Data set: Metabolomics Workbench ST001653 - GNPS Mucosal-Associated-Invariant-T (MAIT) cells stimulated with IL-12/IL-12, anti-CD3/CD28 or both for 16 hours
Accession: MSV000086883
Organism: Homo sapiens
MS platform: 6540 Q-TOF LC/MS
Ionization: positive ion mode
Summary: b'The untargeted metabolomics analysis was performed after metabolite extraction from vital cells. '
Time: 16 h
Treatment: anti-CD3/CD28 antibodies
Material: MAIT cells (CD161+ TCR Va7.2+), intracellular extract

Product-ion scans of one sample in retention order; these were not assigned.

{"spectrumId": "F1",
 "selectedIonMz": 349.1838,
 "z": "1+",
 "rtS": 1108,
 "mz_values": [62.9511, 80.9479, 143.0523, 175.1743, 179.1265, 179.7802, 205.9161, 217.1044, 227.0588, 291.1104, 293.1335, 312.9135, 317.2063, 321.0353, 347.2638, 347.2892, 349.1853],
 "intensity_values": [3, 7, 1, 1, 3, 5, 5, 12, 4, 1, 7, 1, 5, 1, 2, 1, 100]}

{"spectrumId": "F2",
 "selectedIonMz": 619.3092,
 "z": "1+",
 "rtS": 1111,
 "mz_values": [80.9475, 83.0823, 257.2490, 321.1593, 339.1896, 342.8857, 344.8436, 414.8632, 414.8869, 422.8130, 425.1854, 439.7239, 494.2833, 558.5114, 587.3388, 603.1611, 616.6682, 619.3092],
 "intensity_values": [2, 3, 1, 2, 2, 3, 4, 4, 2, 2, 3, 4, 5, 2, 2, 2, 1, 100]}

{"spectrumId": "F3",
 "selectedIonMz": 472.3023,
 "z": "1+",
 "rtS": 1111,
 "mz_values": [60.0807, 62.9824, 64.9756, 83.0504, 90.9756, 174.1098, 177.1357, 269.1346, 291.1567, 291.9765, 297.1441, 309.2781, 329.1890, 360.1233, 399.2677, 412.2412, 439.8097, 472.3032],
 "intensity_values": [11, 10, 15, 11, 34, 15, 17, 15, 13, 10, 14, 22, 13, 14, 10, 19, 13, 100]}

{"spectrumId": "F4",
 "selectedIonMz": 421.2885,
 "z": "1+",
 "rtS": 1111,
 "mz_values": [71.0843, 80.9432, 90.9778, 130.1576, 193.0814, 206.1281, 207.0933, 218.9203, 240.2266, 246.8050, 264.1580, 278.9768, 297.2033, 326.3698, 373.2303, 389.2282, 405.1277, 421.2917],
 "intensity_values": [10, 3, 11, 4, 9, 12, 8, 8, 14, 8, 3, 5, 6, 6, 4, 4, 7, 100]}

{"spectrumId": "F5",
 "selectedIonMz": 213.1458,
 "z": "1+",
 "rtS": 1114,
 "mz_values": [83.0838, 84.9614, 95.0827, 95.1216, 100.1080, 102.0000, 102.1301, 140.9149, 171.0940, 213.1460],
 "intensity_values": [26, 17, 57, 4, 15, 7, 4, 34, 16, 100]}

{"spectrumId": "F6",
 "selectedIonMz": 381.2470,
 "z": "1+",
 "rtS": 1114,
 "mz_values": [85.0995, 90.9769, 91.0130, 109.0257, 123.1535, 146.9108, 286.8463, 297.0877, 297.1985, 314.7939, 322.2666, 323.1590, 323.2333, 339.0278, 342.0598, 376.8013, 377.1112],
 "intensity_values": [98, 100, 10, 71, 7, 34, 14, 47, 24, 23, 43, 78, 8, 9, 36, 14, 19]}

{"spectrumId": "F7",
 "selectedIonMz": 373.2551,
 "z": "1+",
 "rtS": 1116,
 "mz_values": [90.9719, 105.0331, 124.0454, 175.0739, 181.0813, 207.0967, 215.0772, 217.1159, 238.1813, 245.0814, 249.1064, 255.8679, 268.8958, 291.1162, 306.9170, 315.1845, 316.1908, 373.2534],
 "intensity_values": [8, 3, 9, 7, 3, 7, 7, 10, 4, 3, 6, 5, 5, 4, 4, 3, 5, 100]}

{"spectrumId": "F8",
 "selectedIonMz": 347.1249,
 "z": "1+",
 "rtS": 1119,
 "mz_values": [74.0930, 80.9471, 82.9440, 88.8757, 90.9762, 109.0649, 156.1537, 165.0121, 173.0119, 199.9965, 208.8378, 218.8645, 246.1133, 257.7557, 291.1187, 291.2070, 292.1198, 315.1169],
 "intensity_values": [28, 100, 90, 31, 31, 45, 8, 10, 12, 7, 31, 6, 53, 6, 42, 27, 21, 20]}

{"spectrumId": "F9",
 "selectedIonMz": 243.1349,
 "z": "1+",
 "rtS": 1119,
 "mz_values": [72.0611, 88.0762, 88.1043, 88.1157, 100.0627, 102.0923, 102.1266, 102.1406, 174.8643, 202.2134, 202.2411, 213.1097, 228.2350, 228.2869, 243.1340],
 "intensity_values": [11, 50, 4, 3, 20, 84, 5, 4, 86, 25, 4, 33, 56, 5, 100]}

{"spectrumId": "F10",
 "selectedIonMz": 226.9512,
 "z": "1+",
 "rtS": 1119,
 "mz_values": [60.0790, 71.0841, 90.9766, 91.0029, 92.9788, 95.0836, 103.0731, 130.1602, 163.0469, 185.1061, 211.1143],
 "intensity_values": [60, 60, 100, 7, 27, 13, 71, 42, 3, 67, 8]}

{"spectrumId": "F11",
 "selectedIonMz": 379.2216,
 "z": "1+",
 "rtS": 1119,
 "mz_values": [80.9471, 82.0651, 90.9779, 113.0201, 159.0002, 176.9206, 220.1005, 220.1126, 253.1002, 265.1712, 278.2048, 279.1568, 287.0009, 335.1797, 339.1462, 341.1165, 349.2058, 379.2225],
 "intensity_values": [20, 17, 37, 17, 35, 31, 19, 15, 19, 17, 23, 18, 18, 12, 15, 26, 13, 100]}

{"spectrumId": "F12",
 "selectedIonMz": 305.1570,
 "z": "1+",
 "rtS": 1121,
 "mz_values": [76.0377, 90.9756, 91.0163, 91.1282, 91.9214, 107.1296, 165.1061, 169.0992, 228.1820, 271.2503, 273.2557, 273.2915, 293.1321, 305.1570],
 "intensity_values": [2, 12, 1, 1, 1, 1, 2, 1, 3, 1, 4, 1, 3, 100]}

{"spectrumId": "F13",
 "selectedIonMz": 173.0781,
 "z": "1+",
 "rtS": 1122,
 "mz_values": [72.0803, 77.9812, 86.9504, 100.0669, 104.0694, 119.1485, 132.1612, 143.0701, 143.1356, 146.0841, 152.0604, 160.0936, 160.1269],
 "intensity_values": [56, 7, 5, 10, 9, 3, 5, 36, 2, 100, 57, 38, 2]}

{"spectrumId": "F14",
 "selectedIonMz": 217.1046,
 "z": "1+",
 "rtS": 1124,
 "mz_values": [60.0395, 60.0587, 80.9479, 80.9836, 87.0427, 87.0900, 88.9511, 90.9741, 100.1117, 135.9211, 143.0733, 143.1318, 146.0725, 199.0779, 217.1057],
 "intensity_values": [12, 3, 69, 3, 25, 1, 8, 22, 51, 9, 69, 5, 8, 2, 100]}

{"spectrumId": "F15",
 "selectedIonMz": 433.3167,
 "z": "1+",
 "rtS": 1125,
 "mz_values": [82.9461, 126.0527, 184.8855, 195.1015, 207.1379, 217.1169, 234.0735, 249.1417, 276.8484, 283.2647, 287.0867, 305.1748, 319.1866, 377.2290, 394.0946, 399.2704, 401.2293, 433.3161],
 "intensity_values": [12, 15, 17, 8, 9, 15, 7, 17, 16, 19, 7, 14, 20, 6, 6, 13, 13, 100]}

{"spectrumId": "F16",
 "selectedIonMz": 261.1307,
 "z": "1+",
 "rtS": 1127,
 "mz_values": [84.9571, 99.0781, 99.1045, 99.9602, 133.0987, 139.0755, 151.1093, 186.0950, 208.2516, 261.1306],
 "intensity_values": [9, 6, 1, 16, 8, 8, 10, 3, 1, 100]}

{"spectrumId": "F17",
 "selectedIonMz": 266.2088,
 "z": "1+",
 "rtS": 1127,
 "mz_values": [85.9981, 97.0994, 100.0757, 112.0734, 112.1170, 124.0846, 133.0996, 133.1197, 150.0891, 167.1372, 179.1063, 187.0036, 187.0425, 193.9221, 206.1203, 216.0792, 222.0455, 262.9702],
 "intensity_values": [56, 21, 7, 100, 8, 79, 33, 7, 69, 24, 45, 50, 4, 5, 75, 43, 45, 10]}

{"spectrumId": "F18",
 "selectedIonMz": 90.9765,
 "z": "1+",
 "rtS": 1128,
 "mz_values": [74.8222],
 "intensity_values": [100]}

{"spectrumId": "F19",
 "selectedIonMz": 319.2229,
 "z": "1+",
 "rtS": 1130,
 "mz_values": [80.9459, 93.1022, 111.1187, 143.1191, 165.0167, 165.0857, 166.8223, 188.9608, 210.9363, 213.2383, 213.2657, 241.8760, 261.1302, 277.0977, 289.2118, 289.2381],
 "intensity_values": [11, 13, 98, 35, 100, 3, 3, 61, 9, 35, 7, 15, 24, 57, 58, 12]}

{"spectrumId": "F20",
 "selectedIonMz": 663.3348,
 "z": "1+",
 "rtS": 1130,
 "mz_values": [85.9978, 234.9514, 239.0818, 327.2588, 392.9785, 459.7787, 487.9761, 529.0674, 548.8753, 551.7684, 554.7520, 563.2920, 592.8910, 596.8877, 607.2093, 633.1009, 644.1282, 663.3355],
 "intensity_values": [2, 5, 6, 2, 7, 3, 3, 5, 2, 3, 2, 8, 2, 5, 2, 3, 2, 100]}

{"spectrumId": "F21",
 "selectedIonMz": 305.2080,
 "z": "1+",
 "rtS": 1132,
 "mz_values": [64.9770, 73.0289, 73.0687, 80.9455, 90.9760, 91.0028, 95.0834, 95.1111, 107.0830, 146.9113, 171.1106, 200.1987, 211.1443, 221.0503, 270.0360, 270.2257, 274.2889, 305.2040],
 "intensity_values": [39, 58, 3, 15, 84, 9, 41, 3, 6, 23, 41, 27, 14, 4, 9, 12, 5, 100]}

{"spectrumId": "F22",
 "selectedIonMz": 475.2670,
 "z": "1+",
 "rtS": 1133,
 "mz_values": [90.9774, 129.9869, 194.9334, 204.9522, 226.9515, 237.1833, 267.0614, 324.1695, 327.8039, 335.2159, 340.0165, 348.1722, 393.3042, 401.2250, 417.3442, 434.2568, 459.1719, 475.2657],
 "intensity_values": [10, 6, 16, 9, 6, 5, 7, 11, 7, 8, 6, 6, 8, 3, 4, 4, 3, 100]}

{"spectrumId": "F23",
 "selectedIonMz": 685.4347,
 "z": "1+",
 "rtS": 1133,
 "mz_values": [167.0426, 288.9211, 297.0530, 359.0562, 414.2622, 414.8686, 422.8792, 460.9651, 482.2679, 488.2336, 506.3783, 527.3132, 583.3268, 617.1880, 619.3045, 637.9984, 652.8874, 685.4330],
 "intensity_values": [14, 12, 7, 5, 4, 16, 7, 5, 8, 11, 4, 4, 7, 7, 10, 9, 13, 100]}

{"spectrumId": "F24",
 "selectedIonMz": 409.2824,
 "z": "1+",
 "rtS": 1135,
 "mz_values": [82.9447, 90.9760, 123.0408, 142.0261, 158.9002, 225.0766, 269.2652, 306.2417, 335.2522, 342.0467, 343.2048, 351.2747, 351.3087, 352.2766, 353.2773, 362.1987, 391.2835, 409.2823],
 "intensity_values": [16, 14, 7, 26, 10, 11, 23, 10, 6, 10, 4, 21, 16, 20, 6, 17, 8, 100]}

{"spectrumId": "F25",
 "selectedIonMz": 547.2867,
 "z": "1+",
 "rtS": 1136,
 "mz_values": [83.0472, 150.0126, 200.9493, 202.1192, 219.1709, 220.9333, 243.1144, 247.1138, 249.1790, 343.1082, 393.3085, 434.8003, 453.1672, 457.2077, 495.8640, 512.3151, 516.3565, 547.2874],
 "intensity_values": [5, 4, 3, 3, 5, 5, 5, 8, 5, 5, 5, 2, 4, 3, 2, 3, 4, 100]}

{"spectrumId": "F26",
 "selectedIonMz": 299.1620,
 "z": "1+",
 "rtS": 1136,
 "mz_values": [69.0659, 71.0846, 74.0945, 89.0660, 96.9227, 102.0896, 136.8217, 184.8901, 212.0910, 214.1091, 225.1082, 226.2101, 282.2775, 299.1626],
 "intensity_values": [16, 47, 48, 13, 52, 97, 24, 36, 24, 100, 56, 18, 35, 42]}

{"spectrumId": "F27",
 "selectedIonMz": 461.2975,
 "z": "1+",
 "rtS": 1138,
 "mz_values": [126.0522, 130.9882, 202.0233, 246.9296, 281.1349, 291.2410, 325.1739, 335.2989, 336.2990, 350.1272, 363.1708, 375.1875, 379.1372, 393.3083, 394.3132, 397.6998, 421.2250, 430.3104],
 "intensity_values": [10, 11, 5, 7, 7, 8, 12, 25, 5, 6, 4, 9, 6, 100, 30, 6, 8, 7]}

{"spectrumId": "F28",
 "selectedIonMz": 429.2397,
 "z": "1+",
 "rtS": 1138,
 "mz_values": [79.9930, 90.9775, 99.0809, 155.1093, 158.9626, 164.9190, 191.1420, 208.1312, 212.1619, 226.9522, 257.0826, 282.2769, 301.9303, 361.2265, 385.2474, 385.2999, 390.0703, 413.2916],
 "intensity_values": [5, 100, 35, 23, 43, 20, 21, 11, 5, 61, 20, 22, 13, 15, 7, 8, 14, 11]}

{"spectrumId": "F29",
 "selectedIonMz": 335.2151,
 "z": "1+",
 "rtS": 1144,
 "mz_values": [60.0788, 64.0148, 64.0429, 81.0586, 96.9690, 97.9000, 98.9194, 124.9817, 145.1004, 146.9114, 155.1420, 235.0936, 235.1345, 287.7249, 297.3321, 304.1440, 305.1678, 335.2165],
 "intensity_values": [44, 53, 6, 9, 63, 19, 52, 15, 16, 32, 24, 19, 37, 12, 16, 21, 55, 100]}

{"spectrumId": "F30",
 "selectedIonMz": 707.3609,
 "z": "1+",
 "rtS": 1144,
 "mz_values": [90.9755, 101.0617, 186.0813, 212.9015, 378.8301, 401.0432, 435.1601, 435.8967, 438.9150, 447.0843, 506.9149, 551.3273, 572.7521, 573.1340, 587.4037, 608.3932, 664.4437, 707.3604],
 "intensity_values": [7, 9, 3, 3, 5, 8, 6, 4, 5, 9, 5, 5, 3, 2, 7, 4, 2, 100]}

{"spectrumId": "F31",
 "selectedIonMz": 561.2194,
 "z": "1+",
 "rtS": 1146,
 "mz_values": [69.0334, 127.0762, 151.0718, 288.2057, 288.9214, 373.1505, 389.2698, 447.2497, 475.1854, 476.1852, 477.1853, 493.2290, 513.7566, 517.1516, 517.2305, 518.1585, 533.2355, 561.2191],
 "intensity_values": [11, 20, 3, 3, 8, 2, 3, 5, 8, 3, 2, 4, 2, 2, 2, 3, 3, 100]}

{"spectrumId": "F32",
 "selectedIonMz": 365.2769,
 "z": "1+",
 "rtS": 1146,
 "mz_values": [81.0180, 90.9746, 119.9244, 126.0517, 214.1280, 217.9100, 224.1400, 262.2124, 262.2661, 299.1069, 307.2708, 308.2737, 308.9172, 321.1333, 330.2926, 331.1859, 336.1524, 365.2734],
 "intensity_values": [21, 43, 12, 58, 13, 11, 26, 95, 9, 4, 89, 15, 16, 16, 22, 8, 29, 100]}

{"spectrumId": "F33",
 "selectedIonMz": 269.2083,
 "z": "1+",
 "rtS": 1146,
 "mz_values": [60.8899, 70.0652, 70.0889, 100.9927, 102.9588, 104.0694, 114.9616, 114.9929, 131.8410, 135.8615, 140.1392, 158.1873, 188.0882, 193.0712, 210.1445, 211.0931, 214.0932, 269.2091],
 "intensity_values": [37, 41, 4, 34, 12, 32, 63, 5, 4, 6, 43, 16, 34, 40, 29, 52, 37, 100]}

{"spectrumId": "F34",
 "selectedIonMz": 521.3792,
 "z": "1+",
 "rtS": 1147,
 "mz_values": [132.9888, 164.0088, 193.0797, 226.9539, 249.1438, 249.9111, 283.2858, 285.1263, 288.9209, 297.2943, 327.2523, 339.1406, 355.0365, 355.2807, 377.2639, 449.3574, 491.2373, 521.3807],
 "intensity_values": [32, 18, 15, 26, 19, 28, 28, 19, 16, 24, 14, 40, 36, 15, 19, 15, 22, 100]}

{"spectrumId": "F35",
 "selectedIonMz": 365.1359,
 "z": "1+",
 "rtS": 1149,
 "mz_values": [70.9811, 80.9452, 109.0252, 126.0508, 141.0715, 164.1010, 240.2323, 241.2313, 251.2521, 262.2121, 263.2167, 270.2789, 305.2461, 307.2682, 308.2748, 333.2040, 336.2276, 365.1349],
 "intensity_values": [15, 16, 15, 81, 21, 20, 47, 11, 12, 15, 16, 13, 11, 45, 25, 24, 12, 100]}

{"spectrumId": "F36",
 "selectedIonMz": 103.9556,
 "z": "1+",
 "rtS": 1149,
 "mz_values": [60.0789, 62.9277, 62.9501, 62.9682, 64.9265, 64.9614, 65.0391, 91.0558],
 "intensity_values": [68, 100, 9, 5, 34, 2, 48, 46]}

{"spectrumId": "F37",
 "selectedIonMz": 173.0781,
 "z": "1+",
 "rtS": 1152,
 "mz_values": [67.9783, 132.0671, 132.1179, 146.0822, 146.1229, 146.9760, 158.0969, 160.0980],
 "intensity_values": [46, 39, 5, 75, 6, 50, 29, 100]}

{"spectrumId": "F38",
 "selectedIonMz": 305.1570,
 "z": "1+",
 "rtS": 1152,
 "mz_values": [82.9205, 82.9444, 90.9780, 93.0677, 121.1029, 133.0988, 141.9832, 156.8899, 177.9219, 203.8622, 206.7981, 239.1052, 249.1825, 253.2040, 287.1989, 305.1571],
 "intensity_values": [2, 5, 1, 2, 3, 4, 6, 2, 6, 2, 1, 2, 1, 3, 4, 100]}

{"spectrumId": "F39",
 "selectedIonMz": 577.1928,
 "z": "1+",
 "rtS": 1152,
 "mz_values": [82.9427, 90.9776, 207.0972, 216.9223, 231.0703, 260.8876, 269.1710, 281.1417, 282.8462, 288.9143, 289.1709, 306.9396, 342.8612, 357.1477, 382.8488, 475.2966, 557.0058, 577.1929],
 "intensity_values": [14, 26, 27, 39, 39, 16, 50, 17, 22, 30, 29, 44, 16, 32, 30, 39, 54, 100]}

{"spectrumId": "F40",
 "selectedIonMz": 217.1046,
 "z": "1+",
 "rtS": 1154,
 "mz_values": [71.0666, 71.0927, 80.9468, 80.9929, 81.0897, 82.9442, 105.0683, 106.0739, 109.0600, 109.0825, 119.0854, 120.0790, 203.1673, 217.1014],
 "intensity_values": [37, 3, 80, 3, 3, 100, 8, 23, 18, 3, 17, 13, 24, 82]}

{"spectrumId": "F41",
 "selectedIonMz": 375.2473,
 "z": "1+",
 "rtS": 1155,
 "mz_values": [74.0638, 90.9759, 90.9953, 103.0121, 115.0048, 122.0315, 147.9115, 153.8858, 178.0480, 208.0958, 264.0954, 287.2365, 289.1382, 291.1491, 301.2287, 340.3586, 343.2202, 375.2507],
 "intensity_values": [25, 33, 6, 17, 11, 10, 10, 4, 4, 3, 8, 7, 16, 21, 7, 25, 15, 100]}

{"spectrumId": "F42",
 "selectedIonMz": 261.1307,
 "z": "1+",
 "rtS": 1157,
 "mz_values": [71.0850, 136.8975, 152.0669, 152.1047, 160.9882, 186.0883, 186.1152, 214.2122, 227.9841, 239.9778, 261.1302],
 "intensity_values": [6, 8, 14, 1, 3, 9, 1, 4, 1, 1, 100]}

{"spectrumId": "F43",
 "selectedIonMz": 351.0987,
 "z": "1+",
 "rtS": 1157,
 "mz_values": [71.0839, 80.9460, 87.0414, 90.9775, 100.1115, 101.0579, 101.0850, 144.0612, 153.0462, 195.8833, 202.1187, 212.0087, 217.1559, 306.8090, 307.1860, 318.6957, 319.1859, 321.1989],
 "intensity_values": [57, 26, 20, 100, 31, 57, 8, 22, 33, 19, 14, 11, 14, 71, 10, 9, 15, 60]}

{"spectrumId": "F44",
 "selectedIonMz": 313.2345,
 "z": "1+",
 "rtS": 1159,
 "mz_values": [88.0746, 90.9771, 91.0543, 91.0960, 91.9037, 92.0566, 93.0623, 98.9829, 149.0235, 150.0288, 151.0299, 164.1456, 171.1190, 187.1107, 249.1136, 254.2464, 301.0380, 313.2339],
 "intensity_values": [3, 5, 100, 2, 2, 16, 5, 7, 60, 3, 5, 2, 4, 18, 6, 14, 14, 81]}

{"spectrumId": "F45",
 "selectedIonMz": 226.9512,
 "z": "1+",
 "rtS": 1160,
 "mz_values": [84.9609, 90.9771, 91.0116, 95.0861, 117.1076, 117.1405, 167.0720, 180.1396, 212.1307, 213.9686],
 "intensity_values": [37, 100, 8, 15, 28, 3, 38, 10, 23, 8]}

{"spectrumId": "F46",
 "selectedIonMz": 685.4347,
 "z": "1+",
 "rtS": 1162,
 "mz_values": [133.0813, 158.9604, 202.1295, 238.1128, 265.9582, 281.0901, 281.1694, 317.1978, 347.1837, 413.2197, 415.9572, 425.9017, 447.0586, 482.7768, 551.8287, 555.1633, 619.4406, 685.4344],
 "intensity_values": [4, 3, 3, 5, 2, 3, 2, 2, 3, 3, 4, 4, 2, 2, 2, 3, 3, 100]}

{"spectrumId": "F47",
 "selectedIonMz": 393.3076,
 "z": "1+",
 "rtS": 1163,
 "mz_values": [96.0890, 107.0677, 126.0500, 151.0279, 182.0148, 247.1281, 261.0361, 271.2726, 290.2454, 291.2523, 295.1454, 321.1678, 331.1514, 335.3012, 335.3390, 363.2101, 365.1690, 365.2022],
 "intensity_values": [30, 20, 19, 20, 17, 15, 24, 34, 100, 16, 34, 19, 15, 60, 20, 28, 17, 23]}

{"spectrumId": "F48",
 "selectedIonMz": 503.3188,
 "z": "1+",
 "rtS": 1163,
 "mz_values": [90.9777, 186.9094, 210.0725, 220.9082, 220.9306, 240.7369, 252.0683, 254.8316, 311.1493, 338.8384, 360.8054, 363.1696, 391.1444, 442.3787, 447.2663, 471.3419, 477.3260, 503.3228],
 "intensity_values": [14, 5, 18, 12, 7, 2, 4, 3, 4, 5, 3, 5, 3, 10, 7, 18, 3, 100]}

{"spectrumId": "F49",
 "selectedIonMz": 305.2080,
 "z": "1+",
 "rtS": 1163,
 "mz_values": [71.0846, 80.9463, 90.9762, 100.9314, 100.9515, 106.8526, 159.0249, 177.1261, 244.2229, 289.2323, 305.2057],
 "intensity_values": [52, 15, 41, 12, 3, 3, 5, 42, 23, 4, 100]}

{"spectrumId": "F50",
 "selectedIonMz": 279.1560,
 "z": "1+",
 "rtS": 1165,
 "mz_values": [64.9763, 65.0383, 80.9471, 82.9441, 121.0276, 149.0232, 149.0733, 150.0257, 241.0667],
 "intensity_values": [1, 2, 1, 1, 4, 100, 2, 11, 1]}

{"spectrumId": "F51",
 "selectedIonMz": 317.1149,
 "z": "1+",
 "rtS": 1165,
 "mz_values": [71.0487, 87.0543, 109.0741, 144.9067, 144.9561, 221.0188, 240.8384, 247.0592, 247.1229, 254.2466, 256.2511, 289.0606, 289.0898],
 "intensity_values": [36, 13, 60, 97, 5, 15, 59, 100, 6, 12, 38, 34, 10]}

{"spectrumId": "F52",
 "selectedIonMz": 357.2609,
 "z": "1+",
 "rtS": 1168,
 "mz_values": [80.9474, 81.8758, 82.0245, 90.9753, 91.0540, 91.0730, 135.0010, 140.0048, 154.0827, 233.9757, 240.2315, 268.2997, 357.2600],
 "intensity_values": [3, 1, 3, 12, 7, 1, 3, 5, 9, 7, 2, 2, 100]}

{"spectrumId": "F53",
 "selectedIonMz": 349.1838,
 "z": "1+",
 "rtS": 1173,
 "mz_values": [82.9439, 85.9975, 89.0562, 111.0406, 111.0755, 161.1525, 186.9039, 197.9846, 222.7442, 245.0846, 245.1179, 291.2260, 292.2281, 303.1495, 349.1832],
 "intensity_values": [9, 3, 3, 11, 1, 1, 1, 2, 2, 4, 1, 9, 2, 6, 100]}

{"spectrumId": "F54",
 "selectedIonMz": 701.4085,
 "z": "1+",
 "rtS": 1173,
 "mz_values": [81.1029, 184.0733, 287.1428, 293.7002, 298.1668, 325.2700, 362.9211, 399.1951, 424.7531, 427.1170, 430.9113, 431.4986, 498.8016, 506.7814, 575.2609, 626.3719, 657.3121, 701.4054],
 "intensity_values": [5, 32, 5, 5, 13, 9, 10, 8, 9, 8, 7, 5, 6, 7, 8, 6, 6, 100]}

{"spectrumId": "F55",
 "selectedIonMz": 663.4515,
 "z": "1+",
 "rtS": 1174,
 "mz_values": [109.0978, 226.2103, 241.1033, 305.1519, 324.8869, 327.2280, 378.8604, 407.2786, 495.2653, 496.2714, 551.3286, 552.3375, 580.6927, 607.3898, 608.3883, 609.4024, 629.3642, 663.4474],
 "intensity_values": [15, 6, 8, 6, 4, 5, 7, 6, 22, 11, 46, 11, 11, 52, 27, 4, 9, 100]}

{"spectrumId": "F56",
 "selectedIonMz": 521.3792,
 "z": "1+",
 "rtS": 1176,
 "mz_values": [85.9963, 88.0756, 146.9115, 155.1421, 196.1314, 252.8716, 274.0609, 277.1367, 278.8949, 320.8766, 328.2569, 356.2889, 378.2633, 388.2484, 430.7050, 478.8690, 489.2801, 521.3786],
 "intensity_values": [18, 10, 17, 14, 16, 11, 12, 9, 19, 11, 11, 13, 9, 21, 12, 8, 9, 100]}

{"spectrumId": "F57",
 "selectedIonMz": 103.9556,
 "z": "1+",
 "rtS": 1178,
 "mz_values": [60.0795, 64.9354, 70.9549, 80.0477],
 "intensity_values": [24, 100, 9, 90]}

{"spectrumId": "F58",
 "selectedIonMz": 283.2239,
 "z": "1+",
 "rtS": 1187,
 "mz_values": [61.0665, 81.0681, 89.0604, 90.9740, 90.9902, 96.1041, 114.9607, 146.1527, 173.8508, 174.7878, 185.1433, 195.0887, 195.1345, 241.0513, 244.0001, 270.0360, 283.2238],
 "intensity_values": [36, 29, 32, 47, 13, 3, 12, 24, 3, 7, 2, 41, 2, 4, 11, 6, 100]}

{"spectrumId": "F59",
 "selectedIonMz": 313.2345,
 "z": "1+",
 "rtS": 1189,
 "mz_values": [60.0577, 60.0789, 91.1162, 111.0430, 176.9239, 247.0556, 254.2442, 279.1619, 297.1294, 297.1552, 298.2687, 313.2352],
 "intensity_values": [5, 25, 8, 1, 2, 1, 9, 5, 5, 1, 4, 100]}

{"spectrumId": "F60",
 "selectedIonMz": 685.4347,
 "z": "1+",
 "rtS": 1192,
 "mz_values": [226.9500, 266.7998, 284.1541, 392.2109, 397.2217, 420.1664, 421.3396, 424.1719, 441.2665, 477.2233, 482.0116, 482.0699, 539.2943, 619.3072, 644.2196, 680.8218, 683.1110, 685.4340],
 "intensity_values": [1, 1, 1, 1, 1, 1, 1, 1, 1, 1, 1, 1, 1, 1, 1, 1, 1, 100]}

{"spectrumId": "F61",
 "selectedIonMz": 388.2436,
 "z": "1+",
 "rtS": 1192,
 "mz_values": [71.0835, 89.0579, 92.0574, 113.0928, 124.0941, 149.0224, 185.9160, 210.9658, 226.0970, 281.0794, 284.9191, 296.3305, 297.3327, 299.1809, 343.1872, 353.2658, 359.2169, 388.2413],
 "intensity_values": [25, 7, 7, 6, 3, 14, 3, 4, 6, 5, 13, 16, 12, 3, 6, 6, 11, 100]}

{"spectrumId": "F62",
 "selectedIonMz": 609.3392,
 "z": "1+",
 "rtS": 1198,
 "mz_values": [64.9769, 93.0290, 205.0793, 227.1823, 232.1337, 241.2655, 254.9009, 272.8463, 321.2385, 343.1677, 350.2115, 355.0692, 355.8144, 357.0641, 361.2191, 404.9053, 585.8370, 609.3381],
 "intensity_values": [1, 1, 1, 2, 2, 2, 1, 1, 1, 1, 1, 2, 1, 1, 2, 1, 1, 100]}

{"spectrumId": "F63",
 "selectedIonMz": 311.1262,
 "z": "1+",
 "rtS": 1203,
 "mz_values": [69.0697, 80.9475, 90.9761, 91.0513, 94.0274, 107.9696, 142.9383, 146.9117, 179.0637, 186.9107, 190.9258, 208.1685, 218.9591, 239.2375, 253.0213, 256.0939, 267.1229, 311.1250],
 "intensity_values": [10, 7, 3, 7, 4, 4, 100, 4, 2, 6, 6, 4, 3, 4, 5, 3, 3, 17]}

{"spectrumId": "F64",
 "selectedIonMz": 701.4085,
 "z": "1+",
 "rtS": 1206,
 "mz_values": [89.0599, 133.0871, 158.9630, 184.0736, 211.0933, 226.9500, 227.1989, 273.2413, 353.2159, 362.9210, 431.9150, 509.0686, 567.0565, 635.4327, 636.4346, 657.4007, 687.4846, 701.4064],
 "intensity_values": [11, 4, 3, 6, 3, 4, 3, 3, 4, 3, 5, 3, 3, 33, 8, 3, 3, 100]}

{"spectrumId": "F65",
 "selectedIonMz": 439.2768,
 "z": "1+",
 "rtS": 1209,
 "mz_values": [67.0144, 80.9466, 81.0307, 89.0574, 100.9911, 136.0723, 147.0759, 149.0172, 163.1096, 181.0797, 219.1205, 223.0934, 282.8182, 283.1707, 309.1504, 309.2012, 410.1966, 439.2769],
 "intensity_values": [2, 9, 2, 2, 1, 1, 2, 1, 2, 2, 2, 2, 2, 2, 3, 3, 2, 100]}

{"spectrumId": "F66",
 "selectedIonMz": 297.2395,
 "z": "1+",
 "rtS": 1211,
 "mz_values": [63.0361, 69.0660, 74.0937, 75.1002, 80.9462, 83.0823, 83.0979, 180.8907, 183.1370, 228.9215, 241.0735, 241.1305, 267.0829, 297.2376],
 "intensity_values": [3, 4, 12, 8, 8, 3, 1, 6, 5, 1, 10, 6, 4, 100]}

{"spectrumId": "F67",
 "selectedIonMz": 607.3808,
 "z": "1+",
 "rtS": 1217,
 "mz_values": [87.0430, 123.0396, 178.1165, 182.0997, 200.9471, 236.1354, 277.2141, 288.9188, 323.1822, 336.9244, 345.1250, 403.0829, 405.8415, 438.2001, 451.2268, 481.7941, 591.0052, 607.3806],
 "intensity_values": [3, 2, 3, 4, 2, 3, 4, 3, 2, 7, 3, 3, 3, 3, 3, 2, 2, 100]}

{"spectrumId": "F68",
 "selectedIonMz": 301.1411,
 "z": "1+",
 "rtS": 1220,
 "mz_values": [81.9506, 97.1002, 103.0126, 128.1156, 128.9403, 147.1214, 297.9787],
 "intensity_values": [75, 68, 100, 32, 9, 44, 13]}

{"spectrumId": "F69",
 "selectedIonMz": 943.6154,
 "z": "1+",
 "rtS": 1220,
 "mz_values": [226.9480, 367.2621, 412.8473, 556.9362, 605.0704, 707.3900, 742.0349, 761.9464, 786.9641, 790.5673, 806.7570, 808.7261, 809.5699, 814.1254, 830.8823, 832.5851, 866.5781, 943.6140],
 "intensity_values": [2, 2, 1, 1, 2, 3, 1, 3, 1, 1, 1, 1, 1, 1, 2, 1, 2, 100]}

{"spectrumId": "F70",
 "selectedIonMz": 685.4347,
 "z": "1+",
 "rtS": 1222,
 "mz_values": [85.1012, 89.0601, 97.1007, 111.0033, 265.1619, 288.9221, 356.9071, 443.3104, 461.2847, 527.3196, 539.3077, 605.6781, 655.9913, 664.0450, 664.3871, 664.7106, 670.0313, 685.4341],
 "intensity_values": [2, 2, 1, 1, 1, 1, 1, 1, 1, 1, 1, 1, 1, 1, 2, 2, 1, 100]}

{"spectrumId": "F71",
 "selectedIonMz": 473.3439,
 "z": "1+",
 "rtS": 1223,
 "mz_values": [73.0646, 74.0580, 89.0608, 90.0636, 99.0456, 133.0855, 149.0951, 166.0896, 369.2376, 413.2823, 436.2692, 439.2757, 439.7767, 440.2790, 442.8062, 443.3088, 443.3803, 473.3439],
 "intensity_values": [1, 2, 4, 2, 2, 2, 2, 2, 1, 2, 1, 10, 9, 2, 1, 3, 1, 100]}

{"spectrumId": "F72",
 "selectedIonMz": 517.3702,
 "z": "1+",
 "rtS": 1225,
 "mz_values": [71.0847, 86.0977, 104.1056, 133.0851, 144.0555, 151.1115, 165.0219, 226.9495, 309.2771, 439.2693, 459.2482, 460.2499, 483.3004, 483.8047, 484.3070, 494.2671, 504.0373, 517.3685],
 "intensity_values": [2, 3, 10, 2, 2, 1, 2, 1, 2, 1, 9, 1, 23, 10, 8, 2, 2, 100]}

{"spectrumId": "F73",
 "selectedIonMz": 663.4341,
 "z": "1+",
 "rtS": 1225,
 "mz_values": [133.0850, 156.0164, 177.0076, 178.1137, 178.9193, 418.2274, 491.3663, 495.2650, 496.2688, 507.3284, 528.9790, 551.3237, 552.3267, 595.9915, 607.3889, 608.3945, 609.3900, 663.4312],
 "intensity_values": [2, 2, 2, 2, 2, 1, 2, 7, 2, 3, 2, 10, 7, 2, 16, 4, 4, 100]}

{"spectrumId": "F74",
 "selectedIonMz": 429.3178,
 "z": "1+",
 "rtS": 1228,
 "mz_values": [73.0660, 85.0994, 90.9758, 97.0264, 144.9961, 158.9633, 159.9679, 203.0296, 224.9246, 226.9509, 273.2178, 282.2768, 341.1407, 371.3090, 373.1909, 395.2455, 395.7525, 429.3182],
 "intensity_values": [1, 2, 22, 2, 2, 12, 3, 3, 3, 7, 3, 2, 2, 2, 2, 2, 2, 100]}
